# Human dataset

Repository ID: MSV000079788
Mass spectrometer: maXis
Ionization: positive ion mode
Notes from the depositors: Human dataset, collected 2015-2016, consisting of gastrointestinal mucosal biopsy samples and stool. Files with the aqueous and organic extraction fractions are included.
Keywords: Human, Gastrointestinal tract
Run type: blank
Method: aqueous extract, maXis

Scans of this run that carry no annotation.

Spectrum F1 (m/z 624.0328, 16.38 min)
M/Z	Abund %
622.0285	100
540.0046	10
477.9873	4
558.0137	3
393.9686	3
455.9860	2
475.9916	2
624.0316	2

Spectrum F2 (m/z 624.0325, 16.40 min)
M/Z	Abund %
622.0287	100
540.0047	13
477.9869	6
558.0151	4
393.9694	3
475.9923	3
455.9853	3
415.9709	2
331.9526	2
413.9742	2

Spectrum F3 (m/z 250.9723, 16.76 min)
M/Z	Abund %
115.9595	100
133.9696	43
203.9348	18
100.9896	17
185.9550	15
154.9903	15
204.0876	15
167.9171	14
170.9391	14
114.9636	13

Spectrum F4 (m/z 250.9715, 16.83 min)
M/Z	Abund %
115.9587	100
133.9691	27
113.9633	16
116.9600	12
185.9230	12
129.8843	11
170.9157	10
114.9627	9
99.9853	9
152.9480	9

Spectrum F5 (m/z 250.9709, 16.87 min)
M/Z	Abund %
115.9580	100
133.9686	21
152.9479	11
185.9258	10
167.9179	10
113.9649	9
131.9814	8
104.1075	8
149.9089	7
170.9624	7

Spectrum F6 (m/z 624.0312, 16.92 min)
M/Z	Abund %
622.0286	100
540.0042	12
477.9875	5
558.0157	4
393.9691	3
455.9848	3
475.9924	2
624.0312	2

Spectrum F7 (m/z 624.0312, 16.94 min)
M/Z	Abund %
622.0285	100
540.0036	11
477.9870	4
558.0156	3
393.9683	3
475.9908	2
455.9841	2

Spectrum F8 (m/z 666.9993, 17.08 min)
M/Z	Abund %
622.0269	100
623.0306	15
540.0018	14
602.0200	5
413.9663	4
558.0067	4
393.9929	3
477.9845	3
176.9634	3
252.9268	3

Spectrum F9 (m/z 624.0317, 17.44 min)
M/Z	Abund %
622.0287	100
540.0053	12
477.9891	5
558.0154	4
475.9903	4
455.9857	3
393.9689	3
413.9753	2
415.9713	2
331.9516	2

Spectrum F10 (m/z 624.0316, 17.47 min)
M/Z	Abund %
622.0288	100
540.0045	12
477.9869	5
558.0148	4
393.9681	3
455.9848	3
475.9906	2
624.0316	2
413.9735	2

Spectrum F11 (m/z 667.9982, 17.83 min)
M/Z	Abund %
622.0267	100
623.0353	35
539.9999	16
394.0237	10
448.0477	8
463.7253	8
556.9781	7
390.8027	7
393.9803	7
558.0239	7

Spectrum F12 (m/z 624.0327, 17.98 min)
M/Z	Abund %
622.0287	100
540.0048	14
477.9878	6
558.0143	5
475.9925	4
393.9693	4
455.9857	3
415.9711	3
624.0347	2
413.9755	2

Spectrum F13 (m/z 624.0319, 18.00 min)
M/Z	Abund %
622.0284	100
540.0042	12
477.9880	5
558.0151	4
393.9685	3
455.9839	3
475.9917	3
624.0341	2
413.9747	2

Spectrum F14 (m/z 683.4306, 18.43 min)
M/Z	Abund %
683.4314	100
327.1566	15
681.4921	9
385.1882	9
133.9322	9
215.2081	8
394.7227	8
289.9725	7
138.0489	7
260.1449	7

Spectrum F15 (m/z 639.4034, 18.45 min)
M/Z	Abund %
639.4081	100
177.1120	11
263.9257	11
312.3039	11
531.9338	10
187.0380	10
528.9946	10
155.0698	10
143.0780	10
309.1504	10

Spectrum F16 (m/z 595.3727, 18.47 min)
M/Z	Abund %
595.3721	100
319.2205	19
301.1348	17
398.4588	15
59.0140	13
201.1260	13
311.1245	13
592.6805	13
184.0196	13
303.1852	12

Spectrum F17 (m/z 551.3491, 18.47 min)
M/Z	Abund %
551.3452	100
307.2100	8
103.9525	8
273.0846	8
337.1766	8
185.0781	8
199.9971	7
276.1679	7
548.0663	7
184.1059	7

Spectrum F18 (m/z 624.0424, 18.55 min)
M/Z	Abund %
622.0380	100
540.0121	14
477.9942	6
558.0228	5
393.9755	3
475.9994	3
455.9934	3
624.0402	3
415.9767	2
331.9565	2

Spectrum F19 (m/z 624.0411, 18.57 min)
M/Z	Abund %
622.0373	100
540.0129	14
477.9940	7
558.0232	5
393.9740	4
475.9993	4
455.9941	3
415.9793	3
624.0437	3
331.9578	3

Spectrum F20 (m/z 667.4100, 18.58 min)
M/Z	Abund %
667.4099	100
622.0374	61
665.4222	23
267.7539	22
133.0899	19
325.2155	18
623.0363	18
185.1626	15
102.0672	15
134.9714	15

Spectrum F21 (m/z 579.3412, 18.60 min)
M/Z	Abund %
579.3417	100
301.1324	16
461.2575	14
302.1319	9
271.7099	9
139.0275	9
426.2211	8
283.1751	8
165.0939	8
170.0963	8

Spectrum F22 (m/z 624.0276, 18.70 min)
M/Z	Abund %
622.0239	100
540.0012	16
477.9864	6
558.0110	5
393.9675	4
455.9813	3
475.9896	3
413.9702	3
415.9681	2
331.9491	2

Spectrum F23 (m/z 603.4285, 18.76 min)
M/Z	Abund %
603.4288	100
197.0081	24
194.9934	19
178.9971	18
198.9825	17
601.4708	17
164.9803	14
228.9987	11
195.0233	10
301.1382	9

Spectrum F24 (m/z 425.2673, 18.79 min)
M/Z	Abund %
425.2673	100
167.0329	20
182.0211	16
335.1141	13
223.0874	12
187.0016	12
138.9997	12
199.0193	12
385.2455	12
169.1486	12

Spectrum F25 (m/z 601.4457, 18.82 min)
M/Z	Abund %
178.9888	100
196.9969	98
194.9822	57
212.9935	46
180.9662	45
601.4449	39
228.9856	33
214.9720	27
165.9757	27
164.9749	26

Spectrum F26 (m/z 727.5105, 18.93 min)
M/Z	Abund %
727.5122	100
685.4379	43
331.1734	15
133.0863	15
653.3497	15
117.0887	14
301.7279	14
375.2520	14
573.4056	14
158.0926	12

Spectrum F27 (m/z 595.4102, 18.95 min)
M/Z	Abund %
595.4102	100
411.3004	13
371.8527	11
433.2415	10
425.3124	10
570.3627	10
483.2899	9
443.7892	9
189.1106	9
359.1980	9

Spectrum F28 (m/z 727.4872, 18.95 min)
M/Z	Abund %
727.4857	100
686.4155	30
133.0835	22
685.4244	21
141.1567	19
175.1292	17
188.0960	17
215.1941	16
151.0795	16
177.1057	15

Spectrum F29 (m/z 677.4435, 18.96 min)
M/Z	Abund %
677.4449	100
133.0843	25
331.1997	16
675.3660	16
257.2419	16
389.2320	16
141.1613	15
649.9159	15
175.1270	13
265.1866	13

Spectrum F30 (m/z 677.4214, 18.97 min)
M/Z	Abund %
677.4215	100
675.4539	51
352.2288	27
177.1002	23
221.1483	22
133.0792	20
141.1564	18
426.1983	16
146.0798	15
114.1302	15

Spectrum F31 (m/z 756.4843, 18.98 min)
M/Z	Abund %
756.4849	100
133.0765	32
177.1020	30
591.3263	24
221.7950	24
480.3077	23
505.2897	23
729.4962	23
315.2193	22
257.2294	22

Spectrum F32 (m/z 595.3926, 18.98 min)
M/Z	Abund %
595.3926	100
177.1047	62
133.0768	31
147.0800	22
375.2292	22
255.1426	21
430.1428	21
179.1048	21
345.1617	20
494.2827	20

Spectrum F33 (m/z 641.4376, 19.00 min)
M/Z	Abund %
641.4401	100
141.1552	38
639.9219	35
311.2799	29
639.4871	28
205.1306	26
221.1227	25
257.2297	24
283.2430	24
177.1097	24

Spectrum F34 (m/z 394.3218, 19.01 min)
M/Z	Abund %
394.3221	100
134.0862	19
323.2401	8
185.0016	6
135.0802	4
322.2317	4
142.9902	3
212.0229	3
307.1047	3
181.0139	3

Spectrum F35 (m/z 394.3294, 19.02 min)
M/Z	Abund %
394.3302	100
134.0900	21
323.2443	4
170.9857	4
135.0939	3
140.9933	3
158.9841	3
174.9832	3
331.1695	2
154.9572	2

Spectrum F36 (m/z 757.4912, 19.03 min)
M/Z	Abund %
757.4911	100
755.5037	17
228.1640	15
755.1369	13
133.0817	13
383.2637	12
755.4184	12
177.1059	11
507.6151	11
375.2508	10

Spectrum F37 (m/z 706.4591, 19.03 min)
M/Z	Abund %
706.4597	100
704.4904	18
703.5052	16
257.1870	14
702.7820	11
175.1292	11
331.1955	10
161.1128	9
191.1165	9
495.2472	9

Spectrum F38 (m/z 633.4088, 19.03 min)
M/Z	Abund %
633.4106	100
177.1032	21
331.1935	13
133.0834	11
630.4330	11
631.4045	10
271.2308	10
631.4567	10
433.2473	10
445.2534	10

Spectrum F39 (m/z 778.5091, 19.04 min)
M/Z	Abund %
778.5103	100
776.4678	23
453.3429	22
117.0857	21
294.1937	21
177.1032	20
271.8433	15
227.1233	15
452.2686	15
158.1231	14

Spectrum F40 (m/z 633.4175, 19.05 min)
M/Z	Abund %
633.4201	100
133.0829	26
147.0955	19
117.0871	17
631.7337	17
177.1070	16
610.0344	16
199.0814	14
305.0731	14
184.8828	14

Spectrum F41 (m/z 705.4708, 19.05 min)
M/Z	Abund %
705.4725	100
703.1097	25
133.0798	23
703.5105	22
702.4504	19
177.1055	19
703.4396	18
151.0799	18
702.1097	18
683.4618	15

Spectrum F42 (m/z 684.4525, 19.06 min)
M/Z	Abund %
684.4552	100
682.4558	47
682.7703	33
429.2648	19
117.0913	18
191.1206	18
205.1371	16
682.1097	15
167.0638	15
680.4822	15

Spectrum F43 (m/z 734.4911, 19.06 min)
M/Z	Abund %
734.4905	100
732.1284	37
732.4748	29
375.2244	22
732.7932	22
730.7971	21
731.4678	21
249.1584	20
723.9331	18
727.7890	17

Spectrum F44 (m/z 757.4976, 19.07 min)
M/Z	Abund %
757.5006	100
199.0926	21
753.9149	20
235.1644	20
755.5132	17
755.8232	17
177.1028	17
361.2019	17
250.1838	17
117.0899	16

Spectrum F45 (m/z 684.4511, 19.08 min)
M/Z	Abund %
684.4537	100
682.4308	49
682.4695	39
682.7770	37
682.1103	29
133.0813	26
257.1832	20
639.4172	20
263.1744	15
612.0341	14

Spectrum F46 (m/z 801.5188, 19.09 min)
M/Z	Abund %
801.5176	100
141.1601	21
799.5425	16
178.1133	16
257.2374	16
387.2101	14
331.1953	14
294.2115	14
206.1286	13
101.0567	12

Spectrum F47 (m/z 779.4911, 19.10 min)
M/Z	Abund %
779.4941	100
777.5023	22
141.1583	22
732.1075	22
117.0841	21
713.4664	20
133.0797	17
158.9561	16
221.1334	16
777.5728	14

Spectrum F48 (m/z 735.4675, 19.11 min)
M/Z	Abund %
735.4697	100
177.1018	28
732.1087	25
732.4420	23
102.0635	21
732.7775	16
315.1643	16
669.0707	14
415.2453	14
257.2305	13

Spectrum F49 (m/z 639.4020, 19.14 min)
M/Z	Abund %
639.4020	100
117.0898	47
614.7284	38
283.2486	35
601.4727	35
637.5119	31
621.3922	30
615.0682	29
264.1960	28
272.6993	26

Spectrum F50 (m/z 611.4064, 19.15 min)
M/Z	Abund %
611.4083	100
609.3898	62
133.0802	60
331.2046	34
129.0870	31
595.8662	31
608.4990	31
459.3397	31
233.1022	30
590.7292	30

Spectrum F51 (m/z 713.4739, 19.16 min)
M/Z	Abund %
713.4731	100
509.9460	15
711.4012	15
117.0865	13
711.4850	13
215.1944	12
233.1692	11
145.1195	11
489.2868	11
94.0688	11

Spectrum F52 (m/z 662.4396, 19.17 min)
M/Z	Abund %
662.4401	100
144.0750	22
659.0799	21
229.2108	17
291.2187	15
659.4294	14
378.8040	12
166.0868	11
607.3704	10
243.2271	10

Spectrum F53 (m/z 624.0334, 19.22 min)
M/Z	Abund %
622.0295	100
540.0056	15
477.9886	7
558.0153	5
475.9932	4
624.0325	4
455.9868	3
393.9700	3
331.9524	2
415.9721	2

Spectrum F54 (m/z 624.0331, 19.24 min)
M/Z	Abund %
622.0288	100
540.0046	14
477.9873	6
558.0159	5
455.9859	4
393.9695	3
475.9917	3
413.9771	3
289.9443	2
624.0313	2

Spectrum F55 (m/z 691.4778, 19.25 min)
M/Z	Abund %
691.4783	100
688.4532	26
177.1128	25
181.0463	24
535.7509	23
329.1950	20
133.9323	19
167.0917	17
285.8612	17
158.9605	17

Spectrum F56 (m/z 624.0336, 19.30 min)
M/Z	Abund %
622.0286	100
540.0049	13
477.9872	7
558.0135	5
393.9704	4
475.9916	3
455.9891	3
624.0306	3
415.9718	2
413.9759	2

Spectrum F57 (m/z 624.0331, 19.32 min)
M/Z	Abund %
622.0286	100
540.0048	15
477.9865	7
558.0148	6
455.9851	4
475.9929	4
393.9679	4
541.0094	3
624.0327	3
331.9523	2

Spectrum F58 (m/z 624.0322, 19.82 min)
M/Z	Abund %
622.0286	100
540.0047	12
477.9885	6
558.0153	5
393.9695	4
475.9922	3
455.9864	3
624.0312	3
331.9532	3
415.9713	2

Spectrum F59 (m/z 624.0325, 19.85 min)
M/Z	Abund %
622.0290	100
540.0050	13
477.9881	5
558.0148	4
475.9922	3
393.9691	3
455.9860	3
624.0311	2
413.9748	2
331.9536	2
